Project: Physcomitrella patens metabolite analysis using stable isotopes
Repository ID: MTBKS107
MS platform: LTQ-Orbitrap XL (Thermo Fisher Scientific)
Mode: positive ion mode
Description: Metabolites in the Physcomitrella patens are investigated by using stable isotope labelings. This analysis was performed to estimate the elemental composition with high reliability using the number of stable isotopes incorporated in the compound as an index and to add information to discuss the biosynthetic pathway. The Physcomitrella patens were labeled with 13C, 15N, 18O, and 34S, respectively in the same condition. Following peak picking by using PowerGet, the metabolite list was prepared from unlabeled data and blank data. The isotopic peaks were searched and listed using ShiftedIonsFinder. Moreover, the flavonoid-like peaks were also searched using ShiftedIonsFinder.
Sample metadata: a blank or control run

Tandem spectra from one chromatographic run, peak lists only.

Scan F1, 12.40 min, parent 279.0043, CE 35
```
149.1160 = 12
167.0832 = 6
201.1287 = 3
204.8727 = 22
221.2018 = 5
237.8733 = 100
255.8292 = 10
260.2650 = 6
261.0657 = 17
263.1200 = 5
```

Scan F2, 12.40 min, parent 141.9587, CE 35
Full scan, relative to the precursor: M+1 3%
```
98.0604 = 100
114.0776 = 11
124.0913 = 2
```

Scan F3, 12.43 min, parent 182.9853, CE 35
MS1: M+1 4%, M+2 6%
```
123.1446 = 1
136.1174 = 2
139.1064 = 4
141.9672 = 100
159.8843 = 2
165.0630 = 7
166.1373 = 2
```

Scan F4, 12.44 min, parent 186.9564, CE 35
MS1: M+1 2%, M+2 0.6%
```
88.1044 = 5
114.9512 = 29
125.0222 = 25
128.9711 = 9
136.0446 = 2
142.9630 = 25
145.9922 = 100
159.1227 = 1
163.9772 = 11
169.1711 = 4
```

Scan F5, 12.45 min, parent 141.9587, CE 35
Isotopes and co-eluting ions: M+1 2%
```
98.0511 = 100
114.0641 = 9
124.1909 = 1
```

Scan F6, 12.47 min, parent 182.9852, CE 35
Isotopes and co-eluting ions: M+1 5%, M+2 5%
```
139.1027 = 5
141.9884 = 100
159.9745 = 2
165.0298 = 4
166.1445 = 1
```

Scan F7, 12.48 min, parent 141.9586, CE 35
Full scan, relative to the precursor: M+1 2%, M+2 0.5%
```
98.0257 = 100
114.0030 = 9
```

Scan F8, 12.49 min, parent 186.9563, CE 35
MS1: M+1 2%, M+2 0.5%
```
88.0468 = 4
97.0721 = 16
115.0010 = 29
124.9769 = 22
128.9628 = 11
142.1421 = 3
142.9806 = 24
145.9606 = 100
164.0040 = 10
169.1873 = 2
```

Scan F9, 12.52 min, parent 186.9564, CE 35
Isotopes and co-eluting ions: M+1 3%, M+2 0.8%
```
97.1166 = 15
114.9826 = 29
125.0218 = 24
129.0341 = 11
141.0723 = 2
142.0161 = 2
142.9855 = 25
145.9766 = 100
163.9584 = 12
169.0925 = 4
```

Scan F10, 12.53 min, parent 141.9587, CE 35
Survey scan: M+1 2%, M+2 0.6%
```
98.0325 = 100
113.9887 = 10
124.1655 = 1
```

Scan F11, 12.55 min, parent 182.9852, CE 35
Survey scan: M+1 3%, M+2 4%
```
123.1294 = 1
139.0353 = 4
142.0093 = 100
159.8636 = 2
165.0701 = 2
```

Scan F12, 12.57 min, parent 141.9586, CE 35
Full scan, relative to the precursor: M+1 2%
```
98.0893 = 100
114.1097 = 9
```

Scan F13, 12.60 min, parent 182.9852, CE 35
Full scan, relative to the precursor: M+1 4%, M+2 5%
```
139.0038 = 5
142.0023 = 100
159.8843 = 2
165.0694 = 2
```

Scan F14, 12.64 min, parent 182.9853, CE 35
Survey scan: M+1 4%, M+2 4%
```
138.1736 = 1
139.0524 = 5
142.0241 = 100
160.0830 = 1
165.1990 = 2
```

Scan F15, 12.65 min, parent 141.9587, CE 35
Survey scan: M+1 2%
```
98.0519 = 100
101.0775 = 1
113.9536 = 9
```

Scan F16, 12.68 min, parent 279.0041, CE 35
```
149.1536 = 5
167.0696 = 2
205.0900 = 8
206.8727 = 2
235.0417 = 2
237.8075 = 100
255.1326 = 5
255.7877 = 5
260.9897 = 16
263.9737 = 3
```

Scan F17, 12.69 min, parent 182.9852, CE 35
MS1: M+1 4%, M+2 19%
```
139.0758 = 5
141.9902 = 100
159.8629 = 2
165.1443 = 2
```

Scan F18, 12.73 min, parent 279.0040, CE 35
```
149.0647 = 3
205.0371 = 7
235.0833 = 2
237.7971 = 100
255.0227 = 3
255.7279 = 6
260.2750 = 2
260.9179 = 16
263.0542 = 2
263.8914 = 3
```

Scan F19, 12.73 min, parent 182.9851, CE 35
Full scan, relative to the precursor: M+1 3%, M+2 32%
```
139.0255 = 4
141.9753 = 100
159.8553 = 3
165.1210 = 1
```

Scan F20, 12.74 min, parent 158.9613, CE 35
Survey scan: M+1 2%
```
97.0476 = 100
101.0033 = 3
107.0526 = 3
112.9987 = 3
115.0732 = 19
117.0518 = 16
118.0439 = 11
129.1107 = 10
138.1735 = 3
141.0393 = 5
```

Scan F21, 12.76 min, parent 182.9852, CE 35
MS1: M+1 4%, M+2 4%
```
139.0247 = 5
142.0033 = 100
159.9941 = 2
165.0852 = 2
```

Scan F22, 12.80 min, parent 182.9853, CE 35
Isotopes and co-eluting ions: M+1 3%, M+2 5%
```
123.1189 = 1
139.0382 = 5
141.9769 = 100
159.8617 = 2
165.0869 = 1
```

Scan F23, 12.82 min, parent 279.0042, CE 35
```
149.0434 = 7
167.0270 = 5
201.1702 = 4
204.8689 = 15
221.2101 = 4
234.9487 = 4
237.9740 = 100
260.8730 = 23
263.0045 = 3
264.0919 = 5
```

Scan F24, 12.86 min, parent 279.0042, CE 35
```
149.0764 = 11
167.0901 = 5
201.0789 = 6
204.8031 = 24
221.2373 = 5
235.1427 = 8
237.2549 = 18
237.8672 = 100
255.8324 = 7
260.8636 = 35
```

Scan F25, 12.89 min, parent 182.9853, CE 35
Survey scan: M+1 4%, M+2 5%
```
139.0821 = 6
141.9407 = 100
159.9559 = 1
165.1306 = 1
```

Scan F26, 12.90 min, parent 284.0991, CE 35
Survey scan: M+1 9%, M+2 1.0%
```
152.0927 = 100
266.1297 = 2
```

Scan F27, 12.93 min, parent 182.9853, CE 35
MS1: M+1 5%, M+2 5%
```
138.0136 = 1
139.0365 = 4
142.0067 = 100
159.9665 = 2
165.0642 = 2
```

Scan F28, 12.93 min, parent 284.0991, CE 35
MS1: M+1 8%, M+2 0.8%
```
152.0806 = 100
265.3118 = 2
266.1329 = 2
```

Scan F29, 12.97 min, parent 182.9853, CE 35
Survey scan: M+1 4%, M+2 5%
```
139.0468 = 5
141.9987 = 100
159.9364 = 2
164.9967 = 1
```

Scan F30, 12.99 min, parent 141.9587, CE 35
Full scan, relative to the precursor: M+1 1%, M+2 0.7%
```
98.0083 = 100
114.0577 = 9
```

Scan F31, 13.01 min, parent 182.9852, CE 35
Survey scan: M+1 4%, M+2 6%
```
123.1462 = 1
139.0356 = 5
141.9887 = 100
165.1076 = 2
```

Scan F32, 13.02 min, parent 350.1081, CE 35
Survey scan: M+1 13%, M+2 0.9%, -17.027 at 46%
```
171.1497 = 16
180.0922 = 3
308.8546 = 1
314.8530 = 2
332.0656 = 21
332.8158 = 100
```

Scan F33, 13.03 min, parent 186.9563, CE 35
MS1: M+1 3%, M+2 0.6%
```
97.0292 = 15
114.9980 = 27
125.0158 = 23
129.0268 = 10
136.0940 = 2
141.0378 = 1
142.1670 = 2
143.0079 = 24
145.9697 = 100
163.9124 = 10
```

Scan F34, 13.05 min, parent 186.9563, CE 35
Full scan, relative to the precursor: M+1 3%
```
97.0341 = 15
114.9966 = 29
125.0305 = 23
129.0754 = 8
140.9696 = 2
143.1712 = 18
145.9877 = 100
163.9681 = 10
169.1755 = 4
171.9759 = 1
```

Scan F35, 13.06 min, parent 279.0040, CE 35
```
149.1895 = 8
167.1794 = 5
201.1113 = 7
204.8613 = 21
207.1288 = 4
221.1908 = 4
235.0852 = 4
238.0063 = 100
261.0625 = 21
264.0157 = 3
```

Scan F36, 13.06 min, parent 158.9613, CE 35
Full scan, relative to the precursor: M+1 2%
```
77.1062 = 3
97.0676 = 100
99.0964 = 1
101.0621 = 3
113.0130 = 3
114.9172 = 17
117.0938 = 20
118.0939 = 12
128.9704 = 7
138.0933 = 3
```

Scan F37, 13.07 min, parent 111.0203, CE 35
```
91.0331 = 57
93.1024 = 18
96.9736 = 100
102.0184 = 23
```

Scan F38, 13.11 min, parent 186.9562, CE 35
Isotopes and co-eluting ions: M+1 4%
```
96.9950 = 15
114.9841 = 31
124.9962 = 23
129.0685 = 9
136.0043 = 2
142.0960 = 3
143.0675 = 26
145.9500 = 100
163.9832 = 9
169.0841 = 4
```

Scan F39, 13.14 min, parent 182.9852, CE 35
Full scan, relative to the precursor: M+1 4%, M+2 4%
```
139.0773 = 4
141.9539 = 100
165.1894 = 2
```

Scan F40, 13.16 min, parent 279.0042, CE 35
```
149.1004 = 10
167.1249 = 5
201.1026 = 5
204.9852 = 22
207.0686 = 6
234.8781 = 5
237.7813 = 100
261.1427 = 19
263.0315 = 5
264.0403 = 5
```

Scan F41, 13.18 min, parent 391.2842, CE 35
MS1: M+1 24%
```
149.0554 = 100
167.0555 = 21
260.0433 = 7
260.7429 = 3
279.0431 = 22
345.1476 = 1
372.9799 = 2
```

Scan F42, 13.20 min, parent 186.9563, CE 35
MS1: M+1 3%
```
97.1134 = 16
115.0576 = 26
125.0086 = 23
129.0214 = 8
142.1346 = 2
142.9866 = 21
145.9476 = 100
163.9899 = 8
169.0239 = 4
172.0599 = 1
```

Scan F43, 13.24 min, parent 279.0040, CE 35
```
149.1245 = 19
193.1719 = 7
201.1371 = 5
204.9703 = 34
235.0041 = 6
237.9946 = 100
255.1271 = 6
260.9301 = 29
262.9667 = 6
264.1749 = 5
```

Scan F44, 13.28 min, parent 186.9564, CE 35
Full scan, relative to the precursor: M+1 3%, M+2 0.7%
```
97.0504 = 15
114.9767 = 28
125.0516 = 25
128.9514 = 7
136.0828 = 2
141.1530 = 1
142.9256 = 25
146.0161 = 100
163.9823 = 10
169.1097 = 2
```

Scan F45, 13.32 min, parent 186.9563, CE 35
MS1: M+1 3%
```
97.0469 = 17
114.9534 = 32
125.0678 = 25
129.0668 = 11
135.9975 = 2
142.1000 = 3
143.0647 = 27
145.9502 = 100
163.9640 = 12
169.1514 = 4
```

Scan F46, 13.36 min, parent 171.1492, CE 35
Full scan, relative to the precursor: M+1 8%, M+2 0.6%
```
85.0883 = 5
113.0059 = 17
114.1516 = 3
125.1330 = 16
127.1421 = 10
130.0126 = 28
138.9937 = 4
153.0951 = 100
156.0441 = 4
162.1840 = 3
```

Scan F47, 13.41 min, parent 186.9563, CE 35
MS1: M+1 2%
```
88.1179 = 5
97.1072 = 17
115.0155 = 29
125.0616 = 22
129.0691 = 9
135.9746 = 2
143.0358 = 25
145.9732 = 100
163.9277 = 10
169.1847 = 3
```

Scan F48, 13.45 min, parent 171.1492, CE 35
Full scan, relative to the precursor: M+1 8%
```
97.1120 = 3
115.0486 = 5
127.1428 = 19
129.9123 = 68
135.0863 = 15
150.1331 = 3
151.0903 = 3
153.2005 = 100
156.1013 = 9
161.9548 = 5
```

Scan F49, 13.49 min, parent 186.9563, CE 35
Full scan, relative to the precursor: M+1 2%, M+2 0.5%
```
88.0256 = 3
97.0761 = 16
115.1394 = 24
124.9772 = 24
129.0425 = 8
142.0231 = 2
142.9880 = 24
146.0436 = 100
163.9053 = 9
169.1072 = 4
```

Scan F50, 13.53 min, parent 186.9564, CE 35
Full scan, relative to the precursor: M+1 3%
```
88.0781 = 4
97.1141 = 15
114.9823 = 28
125.0071 = 24
128.9981 = 9
143.0405 = 21
145.0828 = 3
145.9920 = 100
163.9396 = 9
169.0897 = 3
```

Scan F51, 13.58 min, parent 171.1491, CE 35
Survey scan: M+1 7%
```
72.0821 = 13
89.1090 = 100
130.0162 = 3
143.1422 = 1
153.1746 = 8
```

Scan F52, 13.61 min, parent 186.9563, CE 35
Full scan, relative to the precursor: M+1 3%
```
97.0393 = 15
114.9811 = 29
124.9918 = 22
129.0324 = 9
143.0857 = 20
145.9225 = 100
159.1524 = 1
163.9311 = 9
168.9920 = 6
172.0298 = 2
```

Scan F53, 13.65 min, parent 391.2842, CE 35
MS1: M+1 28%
```
149.0796 = 100
167.1135 = 27
259.0905 = 1
260.0685 = 6
260.7224 = 5
278.1963 = 2
278.9793 = 29
354.7843 = 1
```

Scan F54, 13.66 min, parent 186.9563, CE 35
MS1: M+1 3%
```
97.0152 = 18
114.9946 = 29
125.0543 = 24
129.0379 = 9
140.9801 = 2
143.0033 = 25
146.0204 = 100
163.9035 = 10
169.1700 = 3
172.0407 = 2
```

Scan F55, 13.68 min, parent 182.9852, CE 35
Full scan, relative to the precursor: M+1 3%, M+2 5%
```
123.1326 = 1
139.1208 = 5
142.0367 = 100
159.9652 = 2
165.1671 = 2
```

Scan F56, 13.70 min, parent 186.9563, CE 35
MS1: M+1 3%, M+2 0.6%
```
88.1217 = 4
97.0297 = 18
115.0723 = 33
125.0011 = 24
128.9742 = 10
141.1677 = 2
142.9782 = 25
145.9312 = 100
163.9173 = 10
169.1097 = 4
```

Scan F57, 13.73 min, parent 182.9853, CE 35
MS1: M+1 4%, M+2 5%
```
123.1369 = 1
139.0384 = 5
142.0038 = 100
155.0718 = 1
159.8933 = 2
165.2080 = 1
```

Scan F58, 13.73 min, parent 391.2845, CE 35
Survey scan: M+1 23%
```
149.0527 = 100
167.0484 = 24
259.7498 = 3
279.0982 = 24
349.8820 = 2
367.9277 = 1
372.9322 = 3
```

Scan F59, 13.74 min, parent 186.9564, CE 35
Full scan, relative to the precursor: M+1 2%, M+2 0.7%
```
97.1260 = 16
114.9882 = 27
124.9557 = 24
129.0587 = 8
136.0266 = 1
141.1659 = 1
142.9797 = 22
145.9273 = 100
163.9269 = 10
169.2024 = 3
```

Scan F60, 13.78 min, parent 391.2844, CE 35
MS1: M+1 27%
```
121.0738 = 1
149.1506 = 100
167.0654 = 24
258.9606 = 1
259.8232 = 3
278.8818 = 28
299.0770 = 2
372.9293 = 2
```

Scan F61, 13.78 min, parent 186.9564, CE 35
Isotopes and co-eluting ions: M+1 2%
```
97.0882 = 18
115.0119 = 29
125.0428 = 21
129.0774 = 8
135.9899 = 2
141.1128 = 1
142.9292 = 23
145.9945 = 100
163.8913 = 9
169.1503 = 4
```

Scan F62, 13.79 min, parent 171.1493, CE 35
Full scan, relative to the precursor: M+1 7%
```
97.0982 = 3
101.0692 = 7
114.1105 = 10
129.0604 = 17
130.0385 = 45
141.1254 = 6
143.1119 = 19
148.0199 = 4
153.1420 = 100
154.0178 = 3
```

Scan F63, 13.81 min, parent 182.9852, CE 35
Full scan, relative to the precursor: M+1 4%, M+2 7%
```
123.1561 = 1
139.0312 = 5
142.0385 = 100
159.8659 = 2
165.0873 = 2
```

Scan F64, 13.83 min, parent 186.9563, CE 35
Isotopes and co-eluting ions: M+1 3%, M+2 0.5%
```
97.0611 = 17
114.9292 = 30
124.9942 = 25
129.0144 = 9
136.0043 = 2
142.9102 = 25
145.9805 = 100
159.0850 = 1
163.9579 = 11
169.1246 = 3
```

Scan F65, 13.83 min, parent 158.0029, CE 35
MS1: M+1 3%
```
107.0320 = 29
114.0569 = 2
117.0020 = 100
140.0342 = 1
```

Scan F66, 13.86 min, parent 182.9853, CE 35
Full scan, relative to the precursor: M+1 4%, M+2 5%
```
139.1283 = 5
141.9919 = 100
160.0242 = 2
165.0724 = 2
```

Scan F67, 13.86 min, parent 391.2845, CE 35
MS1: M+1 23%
```
149.0642 = 100
167.0305 = 24
259.9113 = 4
260.7811 = 4
279.0591 = 24
```

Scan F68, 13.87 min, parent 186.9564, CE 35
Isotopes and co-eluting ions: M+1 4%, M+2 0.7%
```
88.1034 = 3
97.0336 = 16
115.0391 = 30
124.9724 = 25
129.0961 = 9
142.0879 = 2
143.0079 = 23
145.9758 = 100
163.8745 = 10
169.1745 = 2
```

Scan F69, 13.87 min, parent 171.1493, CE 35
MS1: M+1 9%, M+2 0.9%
```
89.1153 = 100
125.1648 = 1
130.1393 = 3
134.9494 = 2
150.0664 = 2
153.1433 = 6
161.8611 = 1
```

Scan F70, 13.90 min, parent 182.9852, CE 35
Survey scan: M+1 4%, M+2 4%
```
138.1343 = 1
139.1183 = 5
142.0029 = 100
155.1533 = 1
165.0773 = 2
```

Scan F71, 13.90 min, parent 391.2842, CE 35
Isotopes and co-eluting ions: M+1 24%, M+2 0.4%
```
149.0567 = 100
167.0814 = 24
259.3006 = 3
278.8868 = 30
373.4569 = 2
```

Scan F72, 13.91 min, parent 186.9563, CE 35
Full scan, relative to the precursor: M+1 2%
```
97.0457 = 16
115.0640 = 30
124.9971 = 23
128.9710 = 9
136.0276 = 2
141.0349 = 1
142.9107 = 27
145.9809 = 100
164.0106 = 10
169.1696 = 4
```

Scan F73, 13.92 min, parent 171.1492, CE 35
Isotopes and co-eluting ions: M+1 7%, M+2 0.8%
```
77.0691 = 10
89.9475 = 8
97.1173 = 18
112.9922 = 7
115.1428 = 15
119.1571 = 4
125.0791 = 13
129.0921 = 29
129.9898 = 100
143.1640 = 33
```

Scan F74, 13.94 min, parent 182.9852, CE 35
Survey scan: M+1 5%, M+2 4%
```
139.0309 = 5
142.0170 = 100
155.1405 = 1
159.9964 = 1
165.1968 = 1
```

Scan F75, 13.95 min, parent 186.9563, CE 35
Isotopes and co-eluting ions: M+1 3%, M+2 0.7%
```
97.0359 = 16
115.0083 = 30
124.9811 = 24
129.0175 = 9
135.9592 = 2
142.9272 = 25
146.0410 = 100
159.1036 = 1
163.8940 = 11
168.9875 = 4
```

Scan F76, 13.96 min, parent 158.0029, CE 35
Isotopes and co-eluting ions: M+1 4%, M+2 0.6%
```
107.0223 = 28
117.0470 = 100
148.9447 = 1
```

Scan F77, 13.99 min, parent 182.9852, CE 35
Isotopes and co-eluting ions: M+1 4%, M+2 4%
```
137.9828 = 1
139.0842 = 5
141.9997 = 100
165.1360 = 3
```

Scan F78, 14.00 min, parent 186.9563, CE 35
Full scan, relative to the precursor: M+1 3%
```
88.1030 = 4
97.1004 = 15
115.0385 = 29
125.0660 = 25
128.9798 = 10
135.9946 = 2
142.8982 = 26
145.9684 = 100
163.9913 = 10
169.1645 = 4
```

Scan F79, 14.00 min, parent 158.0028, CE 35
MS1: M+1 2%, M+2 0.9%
```
107.0505 = 29
114.1106 = 2
117.0252 = 100
148.9901 = 1
```

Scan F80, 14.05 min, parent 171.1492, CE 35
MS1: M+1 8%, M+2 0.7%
```
89.1255 = 100
126.9580 = 1
130.1241 = 2
143.1675 = 1
```

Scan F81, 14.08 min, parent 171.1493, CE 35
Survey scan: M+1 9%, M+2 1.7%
```
67.0950 = 10
96.9575 = 13
111.1288 = 22
113.0275 = 7
125.1662 = 67
128.0891 = 9
129.1373 = 42
130.0379 = 100
149.9342 = 8
163.8875 = 8
```

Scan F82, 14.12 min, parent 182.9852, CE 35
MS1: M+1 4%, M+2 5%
```
123.1629 = 1
138.0888 = 1
138.9964 = 5
141.9789 = 100
160.0363 = 2
165.2004 = 2
```

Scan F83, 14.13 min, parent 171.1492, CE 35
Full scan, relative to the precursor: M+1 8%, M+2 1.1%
```
83.1160 = 3
97.0821 = 5
109.1002 = 9
130.0427 = 21
141.0726 = 4
143.1169 = 16
150.1758 = 10
153.1592 = 100
161.2070 = 4
164.1466 = 3
```

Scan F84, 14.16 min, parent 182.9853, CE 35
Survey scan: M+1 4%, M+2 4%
```
123.1123 = 2
139.1339 = 5
142.0291 = 100
159.9282 = 2
165.1185 = 2
```

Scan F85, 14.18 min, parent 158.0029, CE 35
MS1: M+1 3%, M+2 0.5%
```
107.0373 = 29
113.9952 = 1
117.0281 = 100
```

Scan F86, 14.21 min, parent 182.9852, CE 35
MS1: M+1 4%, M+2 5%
```
123.1418 = 1
139.0817 = 4
141.9866 = 100
155.1141 = 1
159.8671 = 2
165.0781 = 2
```

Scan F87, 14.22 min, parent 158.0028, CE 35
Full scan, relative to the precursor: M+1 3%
```
107.0503 = 29
114.0043 = 1
117.0473 = 100
140.1595 = 1
```

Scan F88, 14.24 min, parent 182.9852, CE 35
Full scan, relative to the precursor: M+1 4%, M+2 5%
```
139.1443 = 5
142.0093 = 100
159.9810 = 1
```

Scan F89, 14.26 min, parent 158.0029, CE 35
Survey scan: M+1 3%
```
107.0573 = 31
114.1112 = 2
116.9913 = 100
```

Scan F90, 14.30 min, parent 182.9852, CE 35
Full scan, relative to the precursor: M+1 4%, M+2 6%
```
139.0967 = 6
142.0087 = 100
159.8512 = 1
```

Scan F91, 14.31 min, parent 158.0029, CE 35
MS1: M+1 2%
```
107.0382 = 29
117.0528 = 100
```

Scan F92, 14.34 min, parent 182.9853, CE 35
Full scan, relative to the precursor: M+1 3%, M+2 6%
```
139.0842 = 6
141.9949 = 100
155.1205 = 1
159.8501 = 2
165.1426 = 2
```

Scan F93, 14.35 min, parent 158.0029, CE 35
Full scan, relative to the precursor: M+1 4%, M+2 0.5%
```
107.0287 = 28
114.1001 = 1
116.9826 = 100
```

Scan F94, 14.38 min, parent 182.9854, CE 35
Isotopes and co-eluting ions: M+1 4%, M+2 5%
```
123.1354 = 1
139.0320 = 5
142.0907 = 100
165.0877 = 2
```

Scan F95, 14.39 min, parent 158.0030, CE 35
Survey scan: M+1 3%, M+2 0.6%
```
107.1152 = 31
114.0613 = 2
117.0101 = 100
```

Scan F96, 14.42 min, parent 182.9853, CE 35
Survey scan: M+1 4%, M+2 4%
```
139.0452 = 6
142.0222 = 100
159.8643 = 2
165.1160 = 2
```

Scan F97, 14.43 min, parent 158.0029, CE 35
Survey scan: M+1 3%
```
107.0633 = 29
114.1229 = 1
117.0063 = 100
140.0758 = 1
```

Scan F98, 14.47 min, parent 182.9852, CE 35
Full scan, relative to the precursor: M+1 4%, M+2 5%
```
138.1019 = 1
139.0896 = 6
141.9884 = 100
155.0963 = 1
159.8588 = 2
165.0647 = 2
```

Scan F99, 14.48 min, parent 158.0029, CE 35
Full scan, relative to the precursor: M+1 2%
```
107.0659 = 30
114.0931 = 1
116.9987 = 100
```

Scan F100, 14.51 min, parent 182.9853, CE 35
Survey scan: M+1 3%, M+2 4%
```
139.0983 = 5
142.0184 = 100
155.1621 = 1
159.8380 = 2
```

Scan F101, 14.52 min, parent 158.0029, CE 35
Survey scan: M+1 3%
```
107.0560 = 32
113.9875 = 2
117.0144 = 100
```

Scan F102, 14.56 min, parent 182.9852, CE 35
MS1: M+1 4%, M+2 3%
```
139.0833 = 5
141.9914 = 100
155.0759 = 1
159.8064 = 2
```

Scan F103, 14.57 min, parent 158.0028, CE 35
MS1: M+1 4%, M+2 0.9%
```
107.0594 = 31
114.1565 = 1
117.0033 = 100
```

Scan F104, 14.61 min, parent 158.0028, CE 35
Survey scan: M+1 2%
```
107.1377 = 30
114.0864 = 2
117.0471 = 100
```

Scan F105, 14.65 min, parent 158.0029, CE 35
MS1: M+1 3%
```
107.0474 = 30
117.0142 = 100
```

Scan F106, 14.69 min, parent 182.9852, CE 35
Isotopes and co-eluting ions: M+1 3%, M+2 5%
```
123.1405 = 2
138.0973 = 1
139.0081 = 6
142.0016 = 100
155.0706 = 1
159.8698 = 2
```

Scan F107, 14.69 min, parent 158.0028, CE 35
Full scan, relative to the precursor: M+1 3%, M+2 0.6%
```
107.0241 = 31
114.0639 = 2
117.0187 = 100
137.1554 = 1
```

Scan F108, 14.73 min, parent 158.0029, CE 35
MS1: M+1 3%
```
107.0557 = 30
114.0375 = 1
117.0271 = 100
```

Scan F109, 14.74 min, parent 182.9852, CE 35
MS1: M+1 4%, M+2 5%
```
138.0758 = 1
138.9998 = 6
141.9816 = 100
154.9982 = 1
159.8192 = 2
165.1395 = 3
```

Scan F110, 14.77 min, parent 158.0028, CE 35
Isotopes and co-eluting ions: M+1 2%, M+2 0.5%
```
106.9941 = 30
114.0845 = 2
117.0116 = 100
```

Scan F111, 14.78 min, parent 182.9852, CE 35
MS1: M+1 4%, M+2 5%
```
138.1277 = 2
139.0193 = 6
141.9989 = 100
159.8141 = 2
165.0795 = 2
```

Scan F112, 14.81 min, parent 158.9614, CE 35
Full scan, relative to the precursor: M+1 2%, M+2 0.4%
```
77.1003 = 2
97.0311 = 100
101.1410 = 2
107.1261 = 3
113.1381 = 1
115.0154 = 18
117.0624 = 12
118.0455 = 10
129.0861 = 10
131.1064 = 1
```

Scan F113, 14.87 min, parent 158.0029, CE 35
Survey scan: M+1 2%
```
107.0198 = 30
114.0903 = 1
117.0051 = 100
```

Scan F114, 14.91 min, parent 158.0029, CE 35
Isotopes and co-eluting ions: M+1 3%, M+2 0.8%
```
107.0405 = 29
114.0965 = 1
117.0283 = 100
```

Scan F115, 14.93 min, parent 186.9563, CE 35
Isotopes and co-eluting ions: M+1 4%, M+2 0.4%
```
97.0175 = 17
115.0841 = 32
124.9840 = 23
129.0169 = 9
136.0041 = 1
143.0067 = 24
146.0035 = 100
164.0099 = 9
169.1780 = 2
172.0437 = 1
```

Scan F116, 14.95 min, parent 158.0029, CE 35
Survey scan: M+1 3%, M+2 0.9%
```
106.9970 = 30
114.0960 = 2
117.0286 = 100
```

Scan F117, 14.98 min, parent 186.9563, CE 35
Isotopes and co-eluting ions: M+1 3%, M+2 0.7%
```
88.1239 = 3
97.1294 = 18
115.0138 = 32
125.0171 = 24
128.9759 = 9
142.0819 = 2
143.0824 = 22
145.9638 = 100
163.9147 = 11
169.1991 = 3
```

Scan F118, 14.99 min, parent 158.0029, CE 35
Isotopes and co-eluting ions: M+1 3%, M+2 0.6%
```
107.0240 = 31
114.0278 = 1
117.0022 = 100
```
